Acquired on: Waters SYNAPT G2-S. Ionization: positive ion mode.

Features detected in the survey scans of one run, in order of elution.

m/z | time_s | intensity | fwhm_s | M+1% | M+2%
259.912 | 14 | 3.3e2 | 23 | - | -
226.965 | 18 | 2.5e2 | 16 | - | -
183.921 | 22 | 2.9e2 | 16 | - | -
185.042 | 46 | 4.4e3 | 12 | - | -
378.931 | 46 | 3.7e3 | 12 | - | -
123.056 | 46 | 3.7e3 | 12 | - | -
158.093 | 46 | 2.7e3 | 20 | - | -
129.067 | 46 | 2.7e3 | 12 | - | -
152.071 | 46 | 2.7e3 | 17 | - | -
291.105 | 46 | 2.5e3 | 17 | - | -
114.092 | 46 | 2.0e3 | 12 | - | -
155.082 | 46 | 1.9e3 | 12 | - | -
230.124 | 46 | 1.8e3 | 17 | - | -
111.056 | 46 | 1.2e3 | 17 | - | -
156.103 | 46 | 1.1e3 | 40 | - | -
278.864 | 46 | 1.1e3 | 29 | - | -
204.086 | 51 | 3.0e3 | 13 | - | -
156.065 | 51 | 2.2e3 | 37 | - | -
145.050 | 51 | 2.2e3 | 17 | - | -
187.108 | 51 | 1.9e3 | 17 | - | -
203.034 | 51 | 1.2e3 | 25 | - | -
186.077 | 51 | 1.2e3 | 32 | - | -
215.104 | 51 | 9.2e2 | 48 | - | -
423.008 | 54 | 4.2e3 | 17 | - | -
393.982 | 54 | 4.2e3 | 17 | - | -
158.118 | 54 | 3.5e3 | 20 | - | -
124.076 | 54 | 3.5e3 | 17 | - | -
423.146 | 54 | 2.5e3 | 17 | - | -
415.965 | 54 | 2.4e3 | 17 | - | -
241.080 | 54 | 1.7e3 | 17 | - | -
248.112 | 54 | 1.7e3 | 20 | - | -
174.149 | 54 | 1.4e3 | 15 | - | -
271.074 | 54 | 1.1e3 | 20 | - | -
211.118 | 54 | 9.9e2 | 15 | - | -
201.956 | 59 | 4.3e3 | 20 | - | -
229.032 | 59 | 2.3e3 | 15 | - | -
224.053 | 59 | 2.1e3 | 15 | - | -
341.027 | 59 | 1.9e3 | 20 | - | -
347.035 | 59 | 1.5e3 | 20 | - | -
172.041 | 59 | 1.4e3 | 12 | - | -
248.148 | 59 | 1.3e3 | 20 | - | -
189.038 | 59 | 9.8e2 | 15 | - | -
215.139 | 63 | 4.1e3 | 20 | - | -
184.109 | 63 | 3.2e3 | 20 | - | -
261.094 | 63 | 3.2e3 | 32 | - | -
303.070 | 63 | 3.1e3 | 24 | - | -
263.111 | 63 | 2.5e3 | 25 | - | -
230.114 | 63 | 2.5e3 | 40 | - | -
128.071 | 63 | 2.3e3 | 32 | - | -
154.062 | 63 | 1.9e3 | 24 | - | -
325.089 | 63 | 1.7e3 | 20 | - | -
376.112 | 63 | 1.5e3 | 15 | - | -
148.062 | 63 | 9.2e2 | 32 | - | -
329.083 | 63 | 5.7e2 | 15 | - | -
200.103 | 66 | 4.1e3 | 20 | - | -
116.108 | 66 | 3.9e3 | 12 | - | -
216.032 | 66 | 3.7e3 | 24 | - | -
222.074 | 66 | 3.6e3 | 20 | - | -
172.097 | 66 | 3.3e3 | 20 | - | -
240.085 | 66 | 3.3e3 | 15 | 24 | -
185.103 | 66 | 3.2e3 | 15 | - | -
306.002 | 66 | 3.0e3 | 20 | - | -
184.097 | 66 | 2.9e3 | 15 | - | -
274.103 | 66 | 2.9e3 | 24 | - | -
313.082 | 66 | 2.7e3 | 20 | - | -
271.140 | 66 | 2.6e3 | 28 | - | -
204.064 | 66 | 2.6e3 | 24 | - | -
194.081 | 66 | 2.5e3 | 20 | - | -
227.139 | 66 | 1.9e3 | 15 | - | -
308.085 | 66 | 1.8e3 | 23 | - | -
300.109 | 66 | 1.8e3 | 15 | - | -
309.058 | 66 | 1.8e3 | 28 | - | -
238.094 | 66 | 1.7e3 | 12 | - | -
245.063 | 66 | 1.6e3 | 15 | - | -
275.123 | 66 | 1.3e3 | 15 | - | -
195.112 | 66 | 1.2e3 | 17 | - | -
177.066 | 66 | 1.1e3 | 32 | - | -
336.118 | 66 | 8.4e2 | 15 | - | -
309.084 | 66 | 7.1e2 | 28 | - | -
287.073 | 66 | 6.8e2 | 28 | - | -
121.065 | 71 | 4.3e3 | 17 | - | -
143.034 | 71 | 3.8e3 | 17 | - | -
224.067 | 71 | 2.8e3 | 20 | 22 | -
198.074 | 71 | 2.6e3 | 20 | - | -
310.101 | 71 | 2.4e3 | 24 | - | -
153.055 | 71 | 2.4e3 | 25 | - | -
182.045 | 71 | 2.3e3 | 12 | - | -
256.093 | 71 | 1.9e3 | 28 | - | -
213.123 | 71 | 1.8e3 | 37 | - | -
281.074 | 71 | 1.7e3 | 20 | - | -
152.057 | 71 | 1.5e3 | 40 | - | -
324.060 | 71 | 1.3e3 | 25 | - | -
171.063 | 71 | 1.2e3 | 28 | - | -
304.082 | 71 | 1.2e3 | 23 | - | -
176.043 | 71 | 1.1e3 | 23 | - | -
288.087 | 71 | 1.0e3 | 20 | - | -
257.098 | 71 | 5.8e2 | 15 | - | -
300.051 | 74 | 3.3e3 | 13 | - | -
164.108 | 74 | 3.0e3 | 16 | - | -
369.079 | 74 | 3.0e3 | 20 | - | -
267.077 | 74 | 2.5e3 | 21 | - | -
213.087 | 74 | 2.3e3 | 17 | - | -
163.087 | 74 | 2.3e3 | 21 | - | -
167.082 | 74 | 2.1e3 | 16 | - | -
185.067 | 74 | 2.0e3 | 28 | - | -
272.111 | 74 | 2.0e3 | 20 | - | -
263.075 | 74 | 1.9e3 | 20 | - | -
301.053 | 74 | 1.6e3 | 25 | - | -
269.160 | 74 | 1.5e3 | 20 | - | -
199.082 | 74 | 1.3e3 | 28 | - | -
149.071 | 74 | 1.3e3 | 21 | - | -
121.077 | 74 | 9.4e2 | 21 | - | -
270.096 | 79 | 2.7e3 | 25 | - | -
185.092 | 79 | 2.3e3 | 25 | - | -
156.139 | 79 | 2.2e3 | 16 | - | -
215.053 | 79 | 2.1e3 | 32 | - | -
237.087 | 79 | 1.9e3 | 28 | - | -
406.096 | 79 | 1.7e3 | 33 | - | -
260.057 | 79 | 1.3e3 | 40 | - | -
269.058 | 79 | 1.3e3 | 16 | - | -
207.074 | 79 | 7.2e2 | 28 | - | -
297.094 | 79 | 7.0e2 | 16 | - | -
167.032 | 83 | 3.6e3 | 35 | - | -
108.045 | 83 | 3.4e3 | 16 | - | -
256.118 | 83 | 3.2e3 | 20 | - | -
104.071 | 83 | 2.9e3 | 16 | - | -
185.042 | 83 | 2.7e3 | 28 | - | -
244.061 | 83 | 2.6e3 | 23 | - | -
359.037 | 83 | 2.3e3 | 25 | - | -
208.059 | 83 | 2.0e3 | 28 | - | -
187.058 | 83 | 2.0e3 | 25 | - | -
166.123 | 83 | 1.7e3 | 20 | - | -
234.085 | 83 | 1.4e3 | 16 | - | -
176.069 | 83 | 1.3e3 | 37 | - | -
227.053 | 83 | 7.1e2 | 28 | - | -
140.082 | 87 | 3.9e3 | 16 | - | -
158.081 | 87 | 2.7e3 | 12 | - | -
112.077 | 87 | 2.6e3 | 17 | - | -
205.055 | 87 | 1.3e3 | 23 | - | -
212.103 | 91 | 3.8e3 | 17 | - | -
288.123 | 91 | 2.9e3 | 58 | - | -
194.166 | 91 | 1.5e3 | 20 | - | -
159.066 | 91 | 1.5e3 | 17 | - | -
179.082 | 91 | 7.7e2 | 44 | - | -
209.042 | 91 | 7.6e2 | 20 | - | -
229.068 | 94 | 3.8e3 | 24 | - | -
295.123 | 94 | 3.8e3 | 20 | - | -
273.060 | 94 | 2.8e3 | 25 | - | -
279.094 | 94 | 2.6e3 | 25 | - | -
270.040 | 94 | 2.2e3 | 24 | - | -
155.081 | 94 | 2.2e3 | 12 | - | -
166.098 | 94 | 1.7e3 | 12 | - | -
113.964 | 94 | 1.1e3 | 28 | - | -
137.988 | 94 | 8.8e2 | 28 | - | -
238.070 | 99 | 3.8e3 | 22 | - | -
300.088 | 103 | 3.3e3 | 29 | - | -
137.108 | 103 | 1.5e3 | 33 | - | -
131.050 | 108 | 4.0e3 | 25 | - | -
169.098 | 108 | 3.9e3 | 21 | - | -
230.081 | 108 | 3.3e3 | 38 | - | -
150.056 | 108 | 3.2e3 | 33 | - | -
126.056 | 108 | 2.9e3 | 29 | - | -
137.072 | 108 | 2.8e3 | 12 | - | -
226.119 | 108 | 2.8e3 | 22 | - | -
204.102 | 108 | 2.7e3 | 38 | - | -
226.070 | 108 | 2.4e3 | 29 | - | -
401.105 | 108 | 2.1e3 | 17 | - | -
191.082 | 108 | 2.1e3 | 29 | - | -
297.094 | 108 | 2.1e3 | 26 | - | -
237.088 | 108 | 1.9e3 | 12 | - | -
194.118 | 111 | 4.4e3 | 29 | - | -
225.124 | 111 | 4.3e3 | 38 | - | -
362.156 | 111 | 3.9e3 | 25 | - | -
254.139 | 111 | 3.7e3 | 24 | - | -
253.069 | 111 | 3.5e3 | 34 | - | -
378.080 | 111 | 3.0e3 | 34 | - | -
140.071 | 111 | 2.8e3 | 29 | - | -
214.107 | 111 | 2.6e3 | 51 | - | -
374.145 | 111 | 2.1e3 | 17 | - | -
133.077 | 116 | 4.4e3 | 16 | - | -
258.077 | 116 | 4.1e3 | 21 | - | -
276.124 | 116 | 4.0e3 | 45 | - | -
257.149 | 116 | 3.9e3 | 38 | - | -
370.186 | 116 | 3.9e3 | 26 | - | -
299.109 | 116 | 3.9e3 | 38 | - | -
330.165 | 116 | 3.4e3 | 16 | - | -
218.082 | 116 | 3.4e3 | 29 | - | -
239.139 | 116 | 3.1e3 | 41 | - | -
100.076 | 116 | 3.0e3 | 21 | - | -
283.077 | 116 | 2.8e3 | 24 | - | -
215.089 | 116 | 2.4e3 | 34 | - | -
291.134 | 116 | 2.3e3 | 38 | - | -
208.134 | 116 | 2.3e3 | 21 | - | -
193.098 | 116 | 2.3e3 | 24 | - | -
155.071 | 116 | 2.2e3 | 58 | - | -
301.120 | 116 | 2.1e3 | 43 | - | -
292.118 | 116 | 2.0e3 | 63 | - | -
109.077 | 116 | 2.0e3 | 17 | - | -
285.093 | 120 | 4.1e3 | 21 | - | -
164.071 | 120 | 3.7e3 | 46 | - | -
